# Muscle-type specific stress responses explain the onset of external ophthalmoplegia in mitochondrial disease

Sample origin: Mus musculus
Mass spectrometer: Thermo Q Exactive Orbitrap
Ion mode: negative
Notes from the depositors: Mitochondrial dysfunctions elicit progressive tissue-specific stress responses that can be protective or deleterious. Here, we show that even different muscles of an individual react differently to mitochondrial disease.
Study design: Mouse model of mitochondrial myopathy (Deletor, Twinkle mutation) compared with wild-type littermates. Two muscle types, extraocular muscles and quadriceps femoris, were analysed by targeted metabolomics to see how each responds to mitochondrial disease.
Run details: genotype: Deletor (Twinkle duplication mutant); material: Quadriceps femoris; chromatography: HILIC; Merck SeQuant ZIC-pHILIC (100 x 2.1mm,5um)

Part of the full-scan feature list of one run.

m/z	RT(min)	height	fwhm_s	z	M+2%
339.216	1.89	8.3e5	9	-	-
267.233	1.89	5.5e5	20	-	-
213.186	1.89	4.8e5	10	-	-
402.269	1.89	4.0e5	11	-	-
56.996	1.91	5.3e6	23	-	-
295.228	1.91	1.7e6	12	-	-
285.244	1.91	9.1e5	19	-	-
233.430	1.91	6.2e5	13	-	-
271.228	1.93	7.8e6	13	1	-
269.212	1.93	6.3e6	12	1	-
255.251	1.93	1.6e6	15	-	-
277.181	1.93	1.5e6	8	-	-
255.196	1.93	1.1e6	7	-	-
613.544	1.93	8.0e5	13	-	-
329.270	1.93	7.7e5	21	-	-
303.233	1.93	5.1e5	12	-	-
60.968	1.93	3.8e5	45	-	-
309.171	1.95	2.9e6	10	1	-
242.221	1.95	2.9e6	13	-	-
236.105	1.95	2.2e6	8	-	-
60.998	1.95	2.0e6	6	-	-
199.170	1.95	1.4e6	10	-	-
275.202	1.95	1.0e6	10	-	-
285.271	1.95	9.7e5	16	-	-
163.124	1.95	8.1e5	14	-	-
311.223	1.96	1.8e6	12	1	-
243.197	1.96	1.1e6	10	-	-
315.254	1.96	1.1e6	12	-	-
220.147	1.96	9.7e5	13	-	-
283.228	1.96	8.4e5	15	-	-
283.192	1.96	7.4e5	12	-	-
199.053	1.96	7.2e5	8	-	-
241.181	1.98	1.5e6	12	-	-
377.159	1.98	1.1e6	7	-	-
221.155	1.98	1.1e6	10	-	-
193.091	1.98	9.5e5	6	-	-
257.212	1.98	8.0e5	13	-	-
227.165	1.98	7.9e5	9	-	-
61.057	1.98	4.0e5	35	-	-
60.981	2.00	3.2e6	5	-	-
